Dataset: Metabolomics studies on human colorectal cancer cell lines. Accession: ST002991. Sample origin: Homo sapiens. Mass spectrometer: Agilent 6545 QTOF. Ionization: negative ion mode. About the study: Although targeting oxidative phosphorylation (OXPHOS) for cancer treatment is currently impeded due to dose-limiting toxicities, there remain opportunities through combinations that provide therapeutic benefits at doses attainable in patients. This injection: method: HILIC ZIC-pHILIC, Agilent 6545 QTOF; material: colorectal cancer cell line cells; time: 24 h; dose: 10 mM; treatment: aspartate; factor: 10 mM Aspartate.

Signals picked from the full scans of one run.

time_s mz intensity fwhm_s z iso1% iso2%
1178 223.045 1.0e4 26 - - -
1178 144.045 3.3e3 66 - - -
1178 403.081 2.6e3 16 - - -
1178 203.056 2.5e3 18 - - -
1179 611.142 6.4e3 22 - - -
1179 113.025 5.4e3 27 - - -
1179 93.046 2.5e3 28 - - -
1179 334.124 2.4e3 28 - - -
1179 111.009 2.2e3 16 - - -
1180 125.038 1.1e4 26 - - -
1180 239.041 8.8e3 31 - - -
1180 366.108 4.6e3 14 - - -
1180 159.045 4.0e3 24 - - -
1180 366.130 2.2e3 12 - - -
1180 117.033 8.1e3 24 - - -
1180 177.040 5.8e3 26 - - -
1180 73.030 3.7e3 24 - - -
1180 282.053 3.1e3 16 - - -
1180 169.098 2.6e3 27 - - -
1180 547.168 2.4e3 14 - - -
1181 155.066 5.1e3 30 - - -
1181 129.019 4.2e3 26 - - -
1181 177.056 3.3e3 26 - - -
1181 361.145 3.3e3 22 - - -
1182 282.033 7.0e3 22 - - -
1182 143.035 4.0e3 25 - - -
1182 174.972 3.0e3 10 - - -
1182 113.037 2.9e3 28 - - -
1182 267.159 2.6e3 39 - - -
1182 71.014 7.9e3 26 - - -
1182 83.015 3.1e3 26 - - -
1183 222.014 3.1e3 29 - - -
1183 368.107 2.7e3 18 - - -
1183 111.007 2.4e3 23 - - -
1184 99.021 1.1e4 26 - - -
1184 612.145 2.2e3 20 1 52 -
1184 101.025 8.7e3 25 - - -
1184 257.029 3.9e3 22 - - -
1184 322.975 3.2e3 29 - - -
1185 162.049 8.1e3 26 - - -
